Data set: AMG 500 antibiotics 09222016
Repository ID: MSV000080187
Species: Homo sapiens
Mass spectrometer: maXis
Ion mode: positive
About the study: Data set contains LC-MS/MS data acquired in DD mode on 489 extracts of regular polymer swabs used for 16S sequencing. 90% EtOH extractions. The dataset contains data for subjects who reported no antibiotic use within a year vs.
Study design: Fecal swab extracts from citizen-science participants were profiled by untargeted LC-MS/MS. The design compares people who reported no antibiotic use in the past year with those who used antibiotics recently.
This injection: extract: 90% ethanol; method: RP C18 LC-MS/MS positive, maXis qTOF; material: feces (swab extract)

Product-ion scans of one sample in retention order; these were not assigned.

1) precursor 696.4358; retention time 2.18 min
mz,intensity
87.042,20
89.059,100
90.063,10
120.079,10
133.055,13
133.085,82
177.111,53
181.076,10
199.092,12
221.134,11
245.141,13
263.139,13
265.169,10
384.944,9
385.205,11
409.313,8
418.710,11
441.034,12
459.299,15
462.659,11
464.817,10
485.294,18
492.364,11
528.891,9
529.316,13
532.944,9
594.689,9
623.542,13
635.378,17
679.361,9
679.413,69
680.411,44
681.435,8
693.616,9
694.388,13
696.444,78

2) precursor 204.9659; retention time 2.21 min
mz,intensity
114.968,16
140.010,24
147.050,25
153.954,16
163.942,28
178.119,100
180.960,21
181.952,48
204.966,22

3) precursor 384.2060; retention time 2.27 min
mz,intensity
89.062,5
122.055,1
124.083,1
133.085,8
144.077,5
145.085,1
146.095,2
165.088,1
166.094,2
173.078,1
177.115,3
180.063,1
182.931,1
183.110,1
199.126,2
207.066,1
221.140,1
222.120,1
228.125,1
233.138,1
250.198,1
278.103,1
283.182,1
297.094,1
347.159,1
369.704,1
377.179,1
381.699,7
382.207,3
384.206,100

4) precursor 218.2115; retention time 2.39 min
mz,intensity
158.120,52
174.176,76
177.088,90
194.942,100
200.206,76
216.199,88

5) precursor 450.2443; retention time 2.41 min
mz,intensity
80.055,2
87.047,1
89.059,17
102.067,3
103.035,2
109.054,2
124.082,1
131.047,1
131.070,2
133.085,12
144.077,3
163.028,1
165.081,2
166.087,2
174.067,2
177.113,7
188.106,3
189.048,2
199.125,2
207.054,2
210.124,2
213.136,1
221.135,2
225.068,2
239.119,2
239.153,1
248.037,2
264.008,2
283.173,2
405.231,1
447.238,4
447.737,6
448.234,5
450.243,100

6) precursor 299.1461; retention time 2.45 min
mz,intensity
79.053,6
83.084,6
84.080,6
116.935,4
119.957,4
124.998,6
131.009,4
141.161,4
158.918,6
159.973,5
176.073,5
180.064,6
187.095,5
191.111,10
193.121,4
210.928,8
213.106,5
214.067,5
218.991,5
222.089,6
223.079,4
232.939,5
239.147,10
251.064,4
254.269,6
257.251,6
263.254,6
271.063,6
279.228,6
280.995,4
283.152,4
289.143,6
299.143,100

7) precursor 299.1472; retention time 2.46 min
mz,intensity
89.057,5
103.072,2
119.985,4
121.102,5
125.092,5
130.065,4
144.993,6
171.083,6
207.875,6
213.057,5
213.122,6
219.134,7
237.181,6
252.040,6
253.117,10
257.242,6
274.091,7
275.255,5
279.197,6
280.188,4
285.808,2
287.052,15
290.141,6
297.141,5
299.145,100

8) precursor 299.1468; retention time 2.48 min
mz,intensity
81.067,9
145.131,7
146.053,6
146.993,7
180.101,3
196.137,8
197.980,9
205.036,5
208.076,9
210.124,8
234.910,7
253.251,6
275.252,7
287.055,7
292.096,6
293.061,12
297.129,4
297.171,5
299.145,100

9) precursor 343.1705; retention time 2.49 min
mz,intensity
89.058,6
105.040,5
107.087,6
108.886,3
138.092,5
151.939,4
153.986,6
167.011,5
177.055,3
181.079,3
193.020,6
200.087,4
202.083,7
215.766,6
217.064,3
219.076,5
221.056,3
227.176,4
233.064,4
237.069,2
266.132,2
277.089,3
281.124,5
283.109,7
297.076,5
318.893,4
319.174,3
324.137,3
326.104,3
329.145,4
331.116,4
341.159,28
343.176,100

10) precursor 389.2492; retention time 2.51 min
mz,intensity
79.055,5
89.061,9
116.985,5
117.067,6
119.060,4
132.083,4
133.094,4
146.058,5
154.073,5
158.087,5
168.064,4
171.994,4
177.125,5
183.141,7
187.044,5
187.145,4
199.058,5
203.086,4
207.052,4
223.094,5
229.957,5
233.067,5
251.130,5
252.129,5
264.098,4
265.034,5
284.181,6
308.067,5
329.094,6
339.716,7
366.851,5
369.352,4
371.235,8
387.142,7
387.240,13
389.252,100

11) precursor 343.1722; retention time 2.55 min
mz,intensity
78.036,2
97.102,2
149.099,1
151.948,1
157.067,1
160.119,1
161.212,2
163.071,1
163.111,1
165.078,1
184.106,1
185.027,1
195.009,2
199.139,1
202.084,1
217.066,1
243.154,1
251.165,1
256.050,1
259.147,1
261.040,1
263.126,1
263.203,1
265.167,1
279.051,1
287.183,1
289.181,1
291.194,2
293.975,1
303.810,1
305.021,1
323.160,1
325.130,2
327.091,1
341.149,14
343.171,100

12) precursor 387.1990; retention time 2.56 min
mz,intensity
80.053,1
83.047,1
89.061,7
107.087,1
116.068,1
117.089,2
119.139,1
121.101,1
124.080,2
133.084,6
135.115,1
146.088,1
151.095,1
166.090,1
187.034,1
195.061,2
195.124,2
221.078,1
232.121,1
236.063,1
259.109,2
264.084,2
265.004,1
273.164,1
283.101,1
301.057,1
303.186,1
311.751,1
331.079,1
343.172,1
353.105,1
361.671,1
376.444,2
385.175,1
385.218,3
387.198,100

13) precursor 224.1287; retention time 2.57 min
mz,intensity
131.969,11
133.067,10
135.081,14
136.937,17
138.960,9
150.090,8
152.110,14
161.941,12
164.105,15
179.122,13
194.081,13
195.087,15
224.131,100

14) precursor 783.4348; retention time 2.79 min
mz,intensity
89.059,2
90.064,1
107.048,1
113.061,1
119.090,2
121.105,2
125.062,1
155.089,1
168.103,2
175.092,1
199.132,2
215.125,3
218.078,1
226.192,1
239.153,2
260.153,1
264.126,1
298.156,2
309.132,2
332.202,1
345.142,1
355.272,1
372.446,1
377.130,2
391.163,1
427.102,1
442.436,2
522.767,1
591.348,1
767.433,2
776.760,1
779.474,2
780.476,2
781.346,2
781.440,2
783.437,100

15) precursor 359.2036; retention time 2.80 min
mz,intensity
110.075,6
119.086,6
121.102,8
134.101,10
139.077,9
145.050,5
145.097,7
166.085,14
170.121,5
171.020,11
174.097,11
185.016,5
185.072,9
186.056,8
201.094,6
208.137,10
210.131,6
212.165,6
217.106,6
234.118,11
235.116,7
251.076,5
257.095,7
258.065,7
261.133,6
262.109,7
272.187,7
290.917,6
302.131,8
321.166,9
321.205,9
327.106,9
339.223,5
357.155,8
357.195,14
359.207,100

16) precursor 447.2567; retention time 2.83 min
mz,intensity
81.069,1
87.043,1
89.059,2
100.080,1
111.079,1
119.084,1
124.080,1
128.071,1
133.086,1
135.090,1
137.052,1
144.112,1
161.133,1
166.091,1
211.144,1
215.130,1
253.143,1
255.211,1
265.184,1
274.143,1
283.240,1
331.164,1
362.840,1
385.200,1
428.320,2
430.332,17
431.333,4
432.332,1
444.258,1
445.241,2
447.256,100

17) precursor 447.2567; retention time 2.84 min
mz,intensity
100.071,2
102.069,1
128.070,7
129.075,2
133.091,3
159.117,2
161.130,2
178.124,2
255.213,1
273.221,2
428.317,9
429.318,3
430.333,45
431.334,12
432.339,2
445.248,3
447.257,100

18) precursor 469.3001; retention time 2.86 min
mz,intensity
89.060,12
119.086,3
133.089,4
135.114,4
143.106,100
144.112,9
177.107,4
191.106,3
289.155,4
356.262,3
466.287,4
467.188,5
467.232,4
467.295,3

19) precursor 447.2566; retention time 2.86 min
mz,intensity
84.978,4
109.102,4
115.065,3
128.069,23
130.088,5
139.061,3
144.094,3
148.126,4
155.092,5
156.076,4
158.117,4
161.134,6
173.140,3
191.149,4
203.070,3
237.107,4
251.097,3
255.210,8
273.171,4
273.219,4
291.034,3
294.156,3
323.153,4
345.189,4
347.346,3
401.136,6
403.144,3
413.316,3
428.317,28
429.321,8
430.328,83
431.341,14
445.210,4
445.243,3
445.297,3
447.258,100

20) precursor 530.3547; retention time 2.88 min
mz,intensity
89.060,9
133.087,23
143.106,100
144.110,11
177.111,6
187.136,4
275.184,3
513.335,6
527.280,4
530.355,7

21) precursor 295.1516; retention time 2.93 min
mz,intensity
85.064,8
119.085,11
121.099,10
121.146,3
125.095,9
139.095,8
143.085,9
147.077,5
173.121,10
174.996,6
189.110,9
196.105,9
202.101,9
208.089,5
233.131,3
235.141,12
237.138,7
252.096,7
260.098,8
264.135,8
275.199,5
276.157,8
289.115,5
293.217,11
295.153,100

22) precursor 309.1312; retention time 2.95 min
mz,intensity
79.052,7
81.031,5
81.071,8
83.086,12
95.075,9
97.064,9
105.068,8
107.057,6
130.076,6
133.083,7
144.092,7
154.059,7
157.052,5
163.104,10
171.084,6
185.076,8
204.160,11
207.032,9
216.085,9
249.102,9
273.191,5
287.058,7
290.220,7
307.152,16
309.133,100

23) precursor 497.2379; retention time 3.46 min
mz,intensity
85.064,5
95.086,11
99.079,4
105.069,5
109.100,7
118.965,3
119.083,13
133.100,12
134.096,3
135.113,4
145.099,5
147.117,5
157.104,5
171.136,5
174.135,5
175.147,12
176.150,4
187.032,4
199.148,5
315.195,9
355.204,4
377.188,6
435.235,23
436.233,4
437.218,13
449.153,6
495.132,14
495.256,96
495.507,3
497.238,100

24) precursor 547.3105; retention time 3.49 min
mz,intensity
93.071,1
117.068,2
119.085,1
128.068,1
130.089,2
133.083,2
144.078,1
164.071,1
170.054,1
171.118,2
180.105,1
199.166,3
207.055,1
213.135,1
213.169,1
217.108,1
229.174,1
247.165,3
271.044,1
303.160,2
305.176,2
307.190,2
327.208,1
331.203,1
351.214,5
367.217,1
501.308,3
502.316,1
503.309,2
504.329,1
540.290,1
545.154,1
545.226,2
545.285,2
545.363,31
547.309,100

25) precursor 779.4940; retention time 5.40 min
mz,intensity
171.138,8
199.172,14
283.262,17
495.240,5
719.490,9
720.496,3
777.497,100
779.493,91

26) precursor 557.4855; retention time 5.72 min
mz,intensity
133.114,1
275.170,1
283.324,1
284.326,1
311.359,4
319.204,10
320.207,1
499.469,5
500.472,2
513.450,1
557.485,100

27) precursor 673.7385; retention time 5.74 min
mz,intensity
87.082,1
89.097,1
133.144,1
143.168,3
144.170,1
473.476,1
474.491,1
557.624,1
613.681,1
671.720,1
671.763,1
673.737,100

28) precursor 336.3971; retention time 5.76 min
mz,intensity
150.155,13
152.171,4
194.163,10
195.173,14
224.224,93
225.227,9
336.397,100

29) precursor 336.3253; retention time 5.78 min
mz,intensity
150.123,9
152.138,5
194.123,5
195.131,11
224.176,83
225.180,8
336.325,100

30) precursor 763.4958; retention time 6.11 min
mz,intensity
143.105,4
255.229,3
759.484,3
760.492,4
761.501,100
763.498,53

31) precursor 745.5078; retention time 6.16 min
mz,intensity
133.085,2
171.137,2
172.142,2
177.111,1
227.201,4
228.203,2
311.295,23
312.299,11
313.300,1
545.329,1
682.518,1
741.558,1
742.565,2
745.506,100

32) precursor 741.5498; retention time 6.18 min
mz,intensity
89.060,6
133.087,10
171.137,32
177.111,6
227.201,28
228.204,3
311.294,100
312.297,22
681.521,11
682.520,4
741.554,6

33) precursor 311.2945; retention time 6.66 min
mz,intensity
81.070,2
83.083,3
95.085,2
116.104,2
125.131,1
135.044,1
136.116,1
151.143,1
170.152,2
233.155,1
233.265,1
233.794,2
265.254,1
309.320,1
311.297,100

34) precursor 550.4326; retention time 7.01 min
mz,intensity
227.199,5
311.294,100
312.301,16
313.295,4
550.438,6

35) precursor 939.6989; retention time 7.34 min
mz,intensity
227.201,100
228.204,14
255.232,98
256.235,17
387.308,3

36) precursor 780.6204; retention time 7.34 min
mz,intensity
143.110,1
199.172,2
227.200,34
228.203,5
255.233,5
283.266,2
311.290,2
367.357,4
368.359,3
776.534,2
780.620,100

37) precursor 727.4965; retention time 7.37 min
mz,intensity
97.100,1
110.105,1
117.088,1
175.131,1
189.165,1
227.202,2
228.203,2
252.267,1
255.232,1
264.272,1
311.292,2
319.135,2
320.144,1
397.851,1
413.248,2
427.427,2
443.286,1
457.273,2
458.269,1
473.256,2
501.254,1
501.304,20
502.310,5
503.311,2
527.314,2
529.341,2
530.352,1
532.508,1
713.563,1
723.541,1
724.540,3
725.531,1
727.496,100

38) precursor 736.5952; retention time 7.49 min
mz,intensity
117.089,2
143.107,7
156.101,1
199.168,6
227.201,37
228.205,6
255.231,2
311.297,4
733.490,2
736.595,100

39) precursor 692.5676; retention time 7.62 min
mz,intensity
143.106,3
199.168,2
227.200,40
228.205,4
283.261,3
311.296,7
414.298,2
552.534,3
553.533,1
692.566,100

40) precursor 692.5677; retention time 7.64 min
mz,intensity
143.105,6
199.169,3
227.201,43
228.206,4
255.229,4
283.259,2
311.295,7
312.298,1
321.237,2
552.535,2
689.465,2
689.948,2
690.502,1
692.567,100
